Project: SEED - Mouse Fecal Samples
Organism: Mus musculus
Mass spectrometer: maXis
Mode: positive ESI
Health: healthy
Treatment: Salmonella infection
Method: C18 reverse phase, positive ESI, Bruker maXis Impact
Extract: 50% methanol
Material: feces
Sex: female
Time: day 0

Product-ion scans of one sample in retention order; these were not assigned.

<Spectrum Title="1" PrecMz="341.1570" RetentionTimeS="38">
<mz>135.0553 151.0432 153.0650 156.0773 163.0485 181.0626 192.0768 203.0018 205.0713 218.0937 219.0961 220.1078 221.0119 236.1034 237.1051 238.0806 240.1100 264.1001 265.1011 282.1078 283.1151 341.1585</mz>
<rel_int>38 9 13 8 30 33 37 10 17 31 7 37 17 100 8 23 13 37 7 64 9 25</rel_int>
</Spectrum>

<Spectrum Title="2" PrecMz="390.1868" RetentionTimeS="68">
<mz>84.0461 86.0967 102.0560 132.1022 150.0907 153.0560 156.0726 167.0840 168.0652 179.0705 181.0502 182.0530 195.0750 197.1295 216.1236 230.1399 231.0976 241.0840 243.1318 307.1661 309.1825 355.1830</mz>
<rel_int>5 3 4 4 3 7 3 8 3 3 100 10 5 3 4 14 6 5 5 5 5 6</rel_int>
</Spectrum>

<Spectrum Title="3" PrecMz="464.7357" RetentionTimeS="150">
<mz>191.1187 193.1339 201.1246 215.0720 244.1666 252.1726 271.0603 279.1361 296.1618 318.2197 320.1995 336.2286 362.2086 363.2122 379.2364 379.2706 380.2203 381.2490 421.2487 423.2598 425.2399 449.2402</mz>
<rel_int>17 9 19 9 9 19 8 10 17 45 10 10 100 10 10 13 24 15 9 36 61 9</rel_int>
</Spectrum>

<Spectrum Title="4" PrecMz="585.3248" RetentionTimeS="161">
<mz>86.0997 110.0730 169.1322 184.1093 195.0754 197.1299 199.1825 212.1043 213.1255 228.0521 244.0918 245.0762 256.1325 258.1102 262.1039 324.1226 341.1448 342.1268 359.1552 360.1578 472.2371 558.0157</mz>
<rel_int>11 15 13 16 9 10 14 43 9 11 9 17 10 11 36 8 9 25 100 14 8 11</rel_int>
</Spectrum>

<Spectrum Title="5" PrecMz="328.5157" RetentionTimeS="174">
<mz>70.0637 84.0795 86.0976 87.0557 110.0723 124.0866 128.1061 145.0305 147.0437 155.1205 162.0526 170.0946 173.1289 182.1035 201.1204 211.0717 239.0721 265.0889 271.0948 285.1170 297.1107 298.1160</mz>
<rel_int>5 4 50 5 19 4 19 6 9 4 4 9 100 4 5 5 9 5 8 6 9 6</rel_int>
</Spectrum>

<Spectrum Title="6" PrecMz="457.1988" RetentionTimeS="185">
<mz>70.0664 86.0977 120.0813 136.0748 147.0453 159.0936 169.1332 215.1398 216.1418 247.1069 256.0627 259.0962 260.1008 285.0768 323.0927 328.2200</mz>
<rel_int>9 19 2 2 2 5 5 100 11 2 2 28 6 15 3 2</rel_int>
</Spectrum>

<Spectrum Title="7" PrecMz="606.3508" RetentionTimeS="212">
<mz>70.0662 140.0722 145.0291 148.0760 177.0546 181.0513 187.1454 207.0656 215.1392 279.1342 280.1411 287.1404 301.0714 302.0749 303.1348 463.1241 476.2568 494.2538</mz>
<rel_int>2 3 2 3 9 3 8 3 7 20 2 6 100 12 2 8 2 2</rel_int>
</Spectrum>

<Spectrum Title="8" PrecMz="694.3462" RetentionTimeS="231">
<mz>126.0230 197.1338 213.1647 224.0589 225.1292 253.1963 307.2420 308.2460 325.2538 335.2366 350.1444 368.1532 460.2519 461.2559 478.2626 479.2644 480.2661 496.2735 497.2760 514.2837</mz>
<rel_int>10 3 2 2 2 6 11 3 2 9 4 2 11 4 100 35 8 10 3 3</rel_int>
</Spectrum>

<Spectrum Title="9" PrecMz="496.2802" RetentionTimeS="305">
<mz>123.0446 124.0473 137.0597 147.0444 149.0617 161.0609 163.0761 189.0553 217.0483 277.2164 305.2115 306.2162 323.2224 325.2168 329.2109 353.2120 370.2133 371.2234 381.2063 399.2203 409.1977 496.2746</mz>
<rel_int>75 4 5 27 5 4 7 7 3 16 100 14 9 4 10 7 9 6 10 5 3 4</rel_int>
</Spectrum>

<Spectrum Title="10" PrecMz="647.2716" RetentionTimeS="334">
<mz>148.0763 157.1347 190.0871 255.1132 271.1419 273.1216 286.1322 287.1346 299.1392 300.1447 301.1261 313.1551 327.1349 329.1513 331.1296 413.1734 441.1665 443.1824 444.1856 515.2310 644.0084 647.2684</mz>
<rel_int>5 5 5 14 5 6 9 6 100 25 6 28 16 6 6 5 13 12 6 8 7 42</rel_int>
</Spectrum>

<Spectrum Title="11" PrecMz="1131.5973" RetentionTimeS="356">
<mz>129.0556 141.0199 147.0655 163.0614 177.1645 189.1649 191.1800 201.1643 203.1801 205.1588 205.1951 217.1956 365.3195 405.3511 406.3560 423.3627 424.3665 425.3682 441.3746 581.3815 599.3964 600.3999</mz>
<rel_int>4 7 7 4 5 3 4 4 6 4 3 8 5 19 6 100 30 5 5 6 12 4</rel_int>
</Spectrum>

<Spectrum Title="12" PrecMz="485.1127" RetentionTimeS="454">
<mz>219.1188 245.1304 260.1561 263.0485 264.0504 319.1106 320.1137 375.1708 376.1764 431.2317 485.1148</mz>
<rel_int>11 13 6 43 4 76 14 100 16 9 37</rel_int>
</Spectrum>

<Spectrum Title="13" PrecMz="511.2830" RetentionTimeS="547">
<mz>128.9537 142.9385 144.9365 184.8893 242.8508 256.2639 257.2666 274.2736 283.2670 509.2591 509.3177</mz>
<rel_int>5 100 4 8 3 22 4 4 14 3 2</rel_int>
</Spectrum>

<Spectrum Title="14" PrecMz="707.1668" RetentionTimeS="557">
<mz>184.8907 200.9534 226.9552 707.1688</mz>
<rel_int>6 7 4 100</rel_int>
</Spectrum>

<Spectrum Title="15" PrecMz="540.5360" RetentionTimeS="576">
<mz>142.9376 184.8894 197.0775 200.9517 252.8783 256.2645 257.2662 274.2765 282.2809 283.2648 284.2681 284.2975 285.2956 311.2959 312.2981 499.2788 500.2805 537.2570 537.5785 537.6168 538.5901 540.5330</mz>
<rel_int>7 21 5 41 5 90 17 5 35 40 8 28 5 74 16 5 5 6 9 17 14 100</rel_int>
</Spectrum>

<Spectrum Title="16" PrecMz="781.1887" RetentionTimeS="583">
<mz>158.9687 216.9218 226.9532 284.8182 342.8723 355.0686 388.8432 779.5073 779.5989 781.1883</mz>
<rel_int>3 5 7 3 3 2 3 3 4 100</rel_int>
</Spectrum>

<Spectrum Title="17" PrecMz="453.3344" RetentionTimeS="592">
<mz>90.9777 132.9861 184.8898 187.0372 188.0381 218.9168 251.1348 252.8766 453.3382</mz>
<rel_int>7 5 21 100 6 4 4 5 16</rel_int>
</Spectrum>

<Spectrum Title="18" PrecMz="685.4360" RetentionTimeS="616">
<mz>90.9763 137.0589 158.9633 190.9248 200.9527 211.0915 216.9229 218.9205 226.9533 352.8005 617.4560 647.3605 683.3563 683.4297 683.5549 685.4358</mz>
<rel_int>6 5 14 4 7 4 23 9 24 4 6 6 4 7 7 100</rel_int>
</Spectrum>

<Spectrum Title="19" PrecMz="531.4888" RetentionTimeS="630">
<mz>90.9772 132.9881 158.9651 163.0035 197.0781 200.9531 226.9517 395.2092 529.4059 531.4871</mz>
<rel_int>9 2 18 1 2 6 6 1 4 100</rel_int>
</Spectrum>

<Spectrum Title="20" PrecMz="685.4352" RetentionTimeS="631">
<mz>90.9794 158.9651 181.0849 190.9256 216.9218 218.9221 226.9523 237.1084 345.2339 352.9012 619.4717 682.4636 683.5447 683.6268 685.4388</mz>
<rel_int>5 12 3 3 21 4 32 4 3 5 4 4 3 5 100</rel_int>
</Spectrum>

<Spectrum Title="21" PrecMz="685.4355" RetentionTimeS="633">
<mz>90.9773 123.0442 158.9632 200.9525 216.9215 218.9201 226.9520 342.8695 619.4611 683.4349 683.5546 683.6404 685.4352</mz>
<rel_int>7 4 10 4 26 16 27 3 4 11 6 3 100</rel_int>
</Spectrum>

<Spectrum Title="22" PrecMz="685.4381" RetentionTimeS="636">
<mz>90.9775 158.9645 197.0781 200.9530 209.0771 216.9241 218.9206 226.9527 243.9425 619.4630 682.4470 682.6456 683.4376 683.5496 683.6195 685.4341</mz>
<rel_int>4 13 5 4 3 30 4 25 4 3 3 4 5 10 4 100</rel_int>
</Spectrum>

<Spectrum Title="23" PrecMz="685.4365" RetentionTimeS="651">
<mz>685.4370</mz>
<rel_int>100</rel_int>
</Spectrum>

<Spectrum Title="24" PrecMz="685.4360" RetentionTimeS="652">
<mz>685.4362</mz>
<rel_int>100</rel_int>
</Spectrum>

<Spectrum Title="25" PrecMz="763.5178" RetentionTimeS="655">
<mz>90.9767 101.0716 158.9652 200.9529 216.9227 218.9220 226.9520 227.9577 294.9387 336.9265 352.8996 354.8940 362.9243 420.8823 430.9127 763.5150</mz>
<rel_int>7 100 16 5 27 8 69 3 3 3 14 7 12 8 4 4</rel_int>
</Spectrum>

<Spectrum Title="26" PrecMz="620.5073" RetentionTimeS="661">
<mz>90.9779 158.9646 202.1247 203.1282 216.1387 216.9212 217.1485 226.9522 235.1335 295.1476 331.9552 393.9721 415.9669 475.9949 477.9858 540.0049 541.0080 558.0161 604.4736 605.4775 617.4650 620.5070</mz>
<rel_int>4 6 6 3 3 5 8 11 2 3 3 4 3 4 10 18 3 9 22 8 4 100</rel_int>
</Spectrum>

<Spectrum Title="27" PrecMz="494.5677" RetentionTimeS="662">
<mz>90.9772 123.0433 158.9638 193.0842 226.9520 235.1315 237.1147 251.1327 267.1181 492.3223 494.5698</mz>
<rel_int>29 5 40 4 24 5 4 3 4 4 100</rel_int>
</Spectrum>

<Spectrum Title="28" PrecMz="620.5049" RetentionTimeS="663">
<mz>90.9752 158.9653 200.9570 216.9220 226.9524 283.2718 331.9514 391.9801 393.9680 413.9697 415.9700 455.9867 475.9914 477.9916 478.9695 540.0060 541.0009 558.0160 604.4739 605.4837 617.5914 620.5020</mz>
<rel_int>12 27 12 24 59 11 11 12 36 17 17 29 29 47 9 100 10 31 29 15 18 50</rel_int>
</Spectrum>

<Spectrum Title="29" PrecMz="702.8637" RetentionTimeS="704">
<mz>90.9791 137.0608 158.9652 226.9524 227.9563 228.9539 294.9395 362.9274 430.9164</mz>
<rel_int>4 2 21 100 4 2 6 16 4</rel_int>
</Spectrum>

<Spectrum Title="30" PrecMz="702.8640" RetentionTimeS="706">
<mz>90.9778 158.9655 226.9527 227.9545 294.9388 362.9258 430.9151</mz>
<rel_int>4 19 100 3 3 16 4</rel_int>
</Spectrum>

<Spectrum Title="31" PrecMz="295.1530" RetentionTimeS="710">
<mz>90.9779 158.9648 161.0234 163.0726 179.0677 195.1002 226.9523 235.0957 235.1333 237.1104 238.1141</mz>
<rel_int>100 49 5 5 19 12 14 7 7 17 8</rel_int>
</Spectrum>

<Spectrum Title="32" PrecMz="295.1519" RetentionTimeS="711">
<mz>90.9778 123.0435 158.9647 179.0688 221.1169 226.9515 235.0919 235.1318 237.1106 238.1148 295.1507</mz>
<rel_int>100 5 29 17 9 16 7 9 23 11 12</rel_int>
</Spectrum>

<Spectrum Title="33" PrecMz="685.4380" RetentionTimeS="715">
<mz>90.9769 158.9654 184.9865 216.9247 226.9527 342.8711 682.3619 683.4467 683.5334 683.6308 685.4378</mz>
<rel_int>1 5 1 7 8 2 1 3 1 3 100</rel_int>
</Spectrum>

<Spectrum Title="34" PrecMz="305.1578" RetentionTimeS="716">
<mz>249.1113 303.1410 305.1582</mz>
<rel_int>3 11 100</rel_int>
</Spectrum>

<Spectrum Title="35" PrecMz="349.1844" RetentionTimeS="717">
<mz>80.9496 87.9781 90.9789 119.0087 213.0138 233.1147 235.0943 291.1545 293.1366 347.1627 349.1849</mz>
<rel_int>7 5 5 4 6 6 13 6 15 7 100</rel_int>
</Spectrum>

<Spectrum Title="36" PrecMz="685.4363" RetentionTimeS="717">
<mz>90.9771 123.0420 137.0626 140.0712 158.9671 200.9541 216.9238 226.9519 243.9420 263.9934 343.2325 479.2003 683.4385 685.4344</mz>
<rel_int>3 3 2 2 4 2 6 13 2 2 2 2 4 100</rel_int>
</Spectrum>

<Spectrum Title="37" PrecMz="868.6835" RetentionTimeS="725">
<mz>216.9221 226.9521 227.9546 243.9423 294.9446 362.9284 464.9042 866.6852 868.6862</mz>
<rel_int>1 5 1 1 1 1 1 1 100</rel_int>
</Spectrum>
